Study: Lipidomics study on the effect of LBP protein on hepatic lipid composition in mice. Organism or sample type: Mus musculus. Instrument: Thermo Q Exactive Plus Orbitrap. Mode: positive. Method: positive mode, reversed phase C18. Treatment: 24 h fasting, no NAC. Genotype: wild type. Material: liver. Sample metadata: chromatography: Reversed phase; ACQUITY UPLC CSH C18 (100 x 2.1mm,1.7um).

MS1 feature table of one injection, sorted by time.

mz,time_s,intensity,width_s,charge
857.7595,994,9.6e6,9,-
551.5017,994,9.0e6,6,1
212.1952,994,6.4e6,6,-
874.3187,994,5.7e6,5,3
800.7471,994,4.6e6,7,-
875.2679,994,3.9e6,9,-
875.3176,994,3.6e6,8,-
895.7100,994,2.4e6,13,-
225.4540,995,9.4e6,8,-
858.7604,995,8.5e6,7,1
901.3119,995,4.0e6,7,-
219.4455,995,2.3e6,7,-
776.7486,996,4.6e6,11,-
900.7150,997,1.1e7,8,1
883.7711,997,8.0e6,10,1
1783.5605,997,5.9e6,8,1
900.6648,997,4.9e6,8,-
1067.8804,997,4.8e6,4,-
301.2307,999,6.5e6,12,-
802.7651,999,4.4e6,11,-
860.7664,999,2.7e6,6,-
627.5350,1000,3.0e6,14,-
1053.9264,1000,2.7e6,6,-
1003.8490,1001,4.0e6,5,-
1002.8479,1001,3.6e6,9,-
758.5679,1001,2.8e6,11,1
231.7073,1002,2.9e6,9,-
921.7258,1002,2.0e6,10,-
1009.8940,1002,1.6e6,7,-
810.7538,1003,5.3e6,4,1
1574.4259,1003,4.8e6,3,-
1576.4226,1003,3.9e6,3,-
231.9580,1003,1.6e6,8,-
358.3671,1003,1.5e6,9,-
764.7477,1004,3.2e6,6,-
946.7841,1004,2.2e6,12,-
238.4553,1004,1.7e6,6,-
1745.5436,1004,1.6e6,4,-
215.9443,1004,1.4e6,4,-
238.4616,1004,1.1e6,6,-
894.7563,1005,7.7e6,6,1
893.7544,1005,6.9e6,5,-
222.1965,1005,6.0e6,4,-
870.7521,1005,6.0e6,9,1
846.7535,1005,4.7e6,11,1
589.5185,1005,4.6e6,5,-
222.2033,1005,4.0e6,4,-
222.4475,1005,3.7e6,4,-
868.7396,1005,2.3e6,6,-
215.6931,1005,2.3e6,5,-
591.5337,1005,2.3e6,4,-
228.7006,1005,2.2e6,6,-
615.5346,1005,2.0e6,5,-
228.9517,1005,1.6e6,4,-
634.5411,1005,1.4e6,12,-
210.0790,1005,1.2e6,6,-
922.7813,1006,8.5e6,16,1
886.8562,1006,6.6e6,4,1
858.7910,1006,4.8e6,5,1
919.7706,1006,3.7e6,6,-
238.2043,1006,2.4e6,7,-
868.8454,1006,1.6e6,4,-
993.8602,1006,1.2e6,4,-
934.8194,1007,6.3e6,8,1
957.7861,1007,6.1e6,9,1
1036.9264,1007,5.9e6,6,1
920.7684,1007,5.7e6,11,1
1004.8627,1007,5.2e6,8,1
912.8723,1007,4.6e6,4,-
1022.9110,1007,4.4e6,5,1
523.4505,1007,2.3e6,4,-
944.7698,1007,1.7e6,11,-
782.5678,1007,1.6e6,9,-
931.7702,1008,1.2e7,4,1
908.8054,1008,1.1e7,3,1
996.8936,1008,1.0e7,3,1
231.7003,1008,6.6e6,4,-
269.2257,1008,6.3e6,4,-
231.9512,1008,4.5e6,3,-
967.8429,1008,3.6e6,7,1
861.8443,1008,2.0e6,4,-
964.8302,1009,6.4e6,7,1
935.8794,1010,7.1e6,6,-
1684.5350,1011,1.1e7,4,-
212.6926,1011,8.7e6,5,-
212.6991,1011,6.0e6,6,-
921.8621,1011,5.5e6,15,-
212.9435,1011,5.3e6,5,-
877.2745,1011,4.0e6,7,-
212.9497,1011,3.5e6,7,-
855.7383,1011,2.7e6,23,-
225.7073,1012,1.1e7,7,2
301.2224,1012,6.4e6,6,-
860.7735,1012,2.8e6,6,-
225.9580,1013,7.2e6,7,-
629.5500,1013,6.1e6,4,-
232.2043,1013,4.9e6,9,-
944.8491,1013,3.5e6,4,-
232.2109,1013,2.7e6,7,-
232.4553,1013,2.5e6,8,-
